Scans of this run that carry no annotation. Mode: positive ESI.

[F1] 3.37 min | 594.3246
437.2291	22
416.2519	19
415.2483	90
371.2220	9
327.1973	6
265.1613	4
221.1357	10
178.1143	5
177.1096	47
145.0470	9
134.0875	7
133.0841	100
127.0369	12
89.0590	36

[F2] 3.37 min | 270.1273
270.1277	16
268.0583	6
211.1423	10
190.0761	6
189.0763	41
188.0662	9
175.0945	12
174.0867	12
173.0822	100
172.0730	8
161.0798	21
148.0515	6
145.0861	24
137.0571	9

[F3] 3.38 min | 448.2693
435.2156	40
395.2210	4
219.1192	7
201.1091	4
177.1104	10
175.0949	12
157.0824	8
133.0847	35
131.0691	25
124.9985	4
113.0586	19
89.0587	33
88.0470	4
87.0436	100

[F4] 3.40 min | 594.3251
437.2303	13
416.2527	18
415.2486	87
371.2210	9
368.1523	8
327.1981	6
221.1348	10
177.1094	45
163.0587	6
145.0474	9
134.0874	9
133.0843	100
127.0379	10
89.0590	35

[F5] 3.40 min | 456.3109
456.3111	100
454.2279	15
453.2247	46
437.2189	3
436.2181	11
435.2148	35
133.0843	5
104.1058	10
89.0588	2

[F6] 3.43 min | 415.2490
413.2217	24
242.1364	11
217.1219	14
216.1206	100
202.1054	75
177.1090	16
159.0632	40
145.0480	28
133.0837	54
123.1153	36
102.0898	10
99.0416	10
89.0588	49
87.0430	33

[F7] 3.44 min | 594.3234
437.2283	15
416.2506	18
415.2472	87
371.2216	8
327.1977	5
221.1347	10
178.1138	4
177.1092	42
145.0470	9
134.0872	8
133.0839	100
131.0679	5
127.0371	11
89.0590	38

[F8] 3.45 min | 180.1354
138.0896	51
137.0817	59
110.0579	56
109.0508	100
108.0426	60
93.0333	10
92.0493	6
80.0486	5

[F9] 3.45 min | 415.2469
415.2417	5
177.1097	29
134.0874	7
133.0839	100
90.0624	5
89.0589	84
87.0432	5

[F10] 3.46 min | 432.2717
415.2448	11
227.0990	12
221.1339	4
177.1086	27
134.0871	7
133.0833	100
89.0587	80
87.0428	4

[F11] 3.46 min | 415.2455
177.1086	19
134.0866	7
133.0831	91
90.0618	5
89.0585	100
87.0430	6

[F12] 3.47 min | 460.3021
460.3026	26
416.2482	14
415.2456	52
371.2181	6
327.1938	4
221.1334	10
193.0607	5
178.1101	4
177.1082	48
134.0871	6
133.0831	100
89.0584	44

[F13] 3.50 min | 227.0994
207.0495	100
205.0871	36
189.0394	32
183.0752	39
181.0349	81
167.0665	22
163.0238	91
161.0622	66
145.0143	38
139.0493	36
137.0090	28
126.0415	24
118.9986	26
100.9893	22

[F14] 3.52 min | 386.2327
343.1006	8
284.1743	7
283.1703	75
258.0845	6
239.1478	16
202.1055	6
195.1194	10
184.0833	5
178.1128	5
177.1086	47
134.0891	6
133.0842	100
89.0590	83
87.0419	12

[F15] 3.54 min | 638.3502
638.3492	6
481.2543	11
460.2771	21
459.2732	92
415.2480	7
371.2225	5
265.1604	5
221.1349	12
177.1096	48
145.0469	7
134.0881	7
133.0841	100
127.0373	8
89.0592	37

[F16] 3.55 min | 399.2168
397.1859	5
397.1357	6
233.0277	4
177.1077	6
155.0682	4
133.0836	29
118.0567	6
117.0530	100
89.0591	36
87.0435	5
73.0276	4

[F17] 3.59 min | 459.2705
177.1084	24
134.0863	8
133.0831	100
90.0619	4
89.0585	90
87.0429	6

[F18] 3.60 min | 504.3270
504.3271	43
460.2740	13
459.2694	48
415.2442	6
371.2199	5
327.1951	4
221.1334	11
178.1126	4
177.1087	54
134.0866	9
133.0833	100
89.0583	39

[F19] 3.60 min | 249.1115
249.1127	59
233.0641	57
227.0995	81
225.0596	27
207.0488	100
205.0863	40
189.0397	45
183.0747	56
181.0345	68
163.0246	99
161.0612	77
145.0143	37
139.0485	35
118.9988	31

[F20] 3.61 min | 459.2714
177.1086	21
134.0867	8
133.0833	93
90.0619	5
89.0587	100
87.0430	7

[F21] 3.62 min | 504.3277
504.3276	35
460.2736	11
459.2718	48
415.2450	7
371.2200	4
265.1593	5
221.1339	11
178.1122	5
177.1087	50
175.0932	4
134.0872	7
133.0832	100
89.0583	41

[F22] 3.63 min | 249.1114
249.1111	64
233.0645	56
227.0983	54
225.0592	31
207.0497	100
205.0870	42
189.0399	56
183.0757	40
181.0344	55
163.0246	78
161.0619	65
145.0143	45
139.0490	40
118.9996	24

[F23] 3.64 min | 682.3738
682.3757	11
525.2789	6
504.3012	24
503.2983	100
459.2726	7
265.1606	7
221.1352	13
177.1090	52
175.0939	5
145.0473	6
134.0868	7
133.0840	98
127.0365	6
89.0590	29

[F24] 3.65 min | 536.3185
536.3160	16
523.2629	34
484.2762	9
483.2751	17
219.1202	20
201.1121	11
177.1102	37
175.0955	30
157.0825	14
133.0844	78
131.0668	31
113.0581	37
89.0585	52
87.0437	100

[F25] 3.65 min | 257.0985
232.1286	29
229.1018	11
228.0962	6
202.1183	46
199.0955	8
192.0090	5
186.1022	6
175.0918	8
174.0885	100
173.0801	10
168.9901	7
150.9802	13
147.0360	8
145.0855	11

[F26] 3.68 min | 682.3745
682.3773	14
504.3022	17
503.2972	64
439.2473	12
415.2469	9
265.1606	8
221.1347	15
177.1092	51
175.0922	13
134.0876	11
133.0839	100
131.0682	15
89.0586	27
87.0431	19

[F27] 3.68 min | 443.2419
371.2167	5
177.1089	14
134.0874	5
133.0834	47
118.0566	9
117.0531	100
89.0590	38
73.0302	7

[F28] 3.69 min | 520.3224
504.3005	7
503.2963	26
221.1338	9
178.1122	4
177.1088	43
134.0867	8
133.0834	100
89.0587	45

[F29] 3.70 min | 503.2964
177.1086	30
134.0867	9
133.0833	100
89.0586	69
87.0430	5

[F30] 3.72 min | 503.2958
177.1083	24
134.0865	8
133.0831	100
90.0617	5
89.0585	89
87.0430	7

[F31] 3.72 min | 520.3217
504.2990	4
503.2956	18
271.1244	11
221.1336	7
177.1085	38
134.0866	8
133.0831	100
89.0585	52

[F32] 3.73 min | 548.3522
548.3519	55
504.2982	11
503.2952	43
459.2707	4
265.1595	5
221.1330	12
178.1122	4
177.1086	50
134.0864	6
133.0830	100
89.0583	41

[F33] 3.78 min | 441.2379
438.2320	10
293.1979	12
292.1969	45
275.1718	17
205.1010	14
204.0988	64
169.0246	7
151.0127	12
148.0447	14
147.0417	100
133.0841	8
124.9978	13
119.0469	8
89.0586	7

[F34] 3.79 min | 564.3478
564.3477	7
548.3246	8
547.3215	29
265.1593	4
221.1341	9
178.1122	4
177.1088	44
175.0930	5
134.0869	8
133.0834	100
131.0676	4
89.0587	43

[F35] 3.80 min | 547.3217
221.1340	5
177.1087	34
134.0870	8
133.0833	100
131.0674	5
89.0586	57
87.0431	5

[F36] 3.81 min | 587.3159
585.2756	100
547.3213	17
293.1370	13
177.1081	19
155.0661	7
133.0834	53
111.0418	7
99.0423	5
89.0583	27
87.0433	5

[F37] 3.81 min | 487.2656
485.3040	4
484.3034	10
431.2322	5
293.1382	28
213.1182	8
177.1090	20
133.0831	46
131.0665	4
118.0556	13
117.0521	100
89.0589	27
73.0272	9

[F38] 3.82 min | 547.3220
177.1086	28
134.0870	8
133.0833	100
131.0678	5
90.0621	4
89.0587	76
87.0430	7

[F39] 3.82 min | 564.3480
564.3478	4
548.3257	6
547.3216	19
293.1375	7
221.1341	7
177.1089	38
134.0868	8
133.0834	100
131.0678	5
89.0586	48

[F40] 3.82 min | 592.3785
592.3789	76
548.3245	12
547.3219	43
393.2017	8
309.1846	5
265.1585	5
221.1339	14
178.1115	5
177.1085	47
175.0935	6
134.0872	8
133.0833	100
131.0670	4
89.0585	35

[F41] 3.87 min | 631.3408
631.3386	13
199.0931	10
177.1086	32
175.0930	8
173.0774	13
155.0675	43
133.0833	100
131.0686	10
129.0524	10
125.0575	13
111.0422	23
99.0428	19
89.0586	58
87.0430	20

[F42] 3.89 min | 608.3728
608.3727	9
592.3498	7
591.3467	24
315.1498	5
221.1339	9
177.1087	41
175.0932	5
134.0868	7
133.0833	100
131.0677	5
89.0587	47
87.0430	5

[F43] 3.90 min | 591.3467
221.1340	5
177.1087	34
175.0934	4
134.0869	7
133.0833	100
131.0675	5
89.0586	55
87.0431	6

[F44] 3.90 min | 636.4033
636.4033	100
592.3491	12
591.3463	42
437.2270	4
309.1845	4
265.1593	6
221.1336	12
178.1119	4
177.1088	51
175.0929	6
134.0865	8
133.0835	96
131.0675	5
89.0586	35

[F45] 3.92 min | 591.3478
221.1336	5
177.1089	33
175.0934	4
134.0867	8
133.0836	100
131.0680	6
89.0586	62
87.0431	7

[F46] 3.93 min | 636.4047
636.4042	86
592.3531	11
591.3468	33
438.2311	18
437.2272	86
221.1349	12
178.1127	6
177.1082	47
175.0921	7
134.0878	7
133.0837	100
131.0677	6
89.0584	39
87.0424	6

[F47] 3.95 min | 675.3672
675.3660	15
287.1447	10
199.0928	10
177.1090	36
175.0934	9
173.0783	12
155.0676	40
133.0835	100
131.0682	11
125.0578	12
111.0423	20
99.0425	16
89.0589	49
87.0430	17

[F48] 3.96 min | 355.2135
341.1183	100
335.1485	34
277.0898	19
251.0753	27
233.0658	28
207.0508	26
161.0619	24
155.0669	24
133.0838	33
122.0632	22
111.0423	32
99.0429	40
89.0581	57
87.0431	40

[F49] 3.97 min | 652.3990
652.3988	16
636.3760	9
635.3724	27
265.1592	5
221.1343	9
177.1087	43
175.0932	6
134.0869	8
133.0834	100
131.0678	6
89.0587	45
87.0430	5

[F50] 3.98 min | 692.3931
692.3906	19
690.2927	20
689.2896	42
676.3723	15
675.3676	31
221.1334	9
195.1166	9
177.1082	37
175.0944	10
155.0678	29
133.0836	100
111.0418	11
89.0587	44
87.0425	14

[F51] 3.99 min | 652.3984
652.3981	14
636.3749	9
635.3716	25
265.1591	4
221.1338	9
177.1088	42
175.0930	6
134.0867	8
133.0833	100
131.0677	6
89.0587	47
87.0430	5

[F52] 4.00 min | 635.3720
221.1331	6
177.1086	34
175.0928	5
134.0871	7
133.0833	100
131.0677	5
89.0586	56
87.0431	6

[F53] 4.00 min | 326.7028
325.1563	34
324.1529	100
295.1450	10
294.1435	30
267.1161	11
266.1121	62
177.1059	10
133.0838	33
131.0655	8
124.0771	9
89.0587	46
87.0430	37
73.0278	13
58.0437	9

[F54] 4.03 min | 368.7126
177.1091	17
175.0924	13
155.0665	25
147.0349	17
144.0753	12
133.0833	54
131.0672	24
129.0525	15
122.0618	21
113.0581	24
111.0420	30
99.0426	37
89.0585	75
87.0430	100

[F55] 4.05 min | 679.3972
679.3964	5
221.1337	7
177.1089	39
175.0929	6
134.0868	8
133.0832	100
131.0680	7
89.0586	51
87.0431	7

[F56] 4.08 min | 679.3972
401.1858	4
221.1358	5
219.1183	5
183.0244	4
178.1134	5
177.1084	34
175.0944	7
134.0858	9
133.0830	100
131.0676	6
89.0583	54
87.0430	7

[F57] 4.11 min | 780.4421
780.4430	39
764.4193	18
763.4166	47
221.1331	11
177.1084	47
175.0930	10
173.0772	10
155.0671	29
133.0830	100
131.0669	10
111.0416	14
99.0429	10
89.0583	38
87.0425	13

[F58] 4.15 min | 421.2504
419.2157	88
391.1844	18
349.1756	14
177.1084	32
155.0669	34
144.0742	23
133.0830	100
129.0523	16
122.0627	27
111.0417	32
100.0500	14
99.0421	37
89.0583	79
87.0427	36

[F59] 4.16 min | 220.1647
165.1068	9
164.1035	100
136.0726	40
135.0649	21
118.0628	4
108.0786	5

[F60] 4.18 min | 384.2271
177.1077	19
146.0901	4
134.0865	6
133.0828	81
124.0774	21
111.0697	4
102.0660	31
90.0619	7
89.0584	100
87.0430	13
80.0534	21
73.0282	27
58.0435	14

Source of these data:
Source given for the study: food metagenome
Mass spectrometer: maXis
Preparation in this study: Standard ethanol extraction of liquid foods; C18 reversed-phase UHPLC on a Bruker maXis Impact, positive polarity data-dependent MS/MS.
Method: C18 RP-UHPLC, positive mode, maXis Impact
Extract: ethanol
Project: GFOP - Food - Plate8 normalLQ
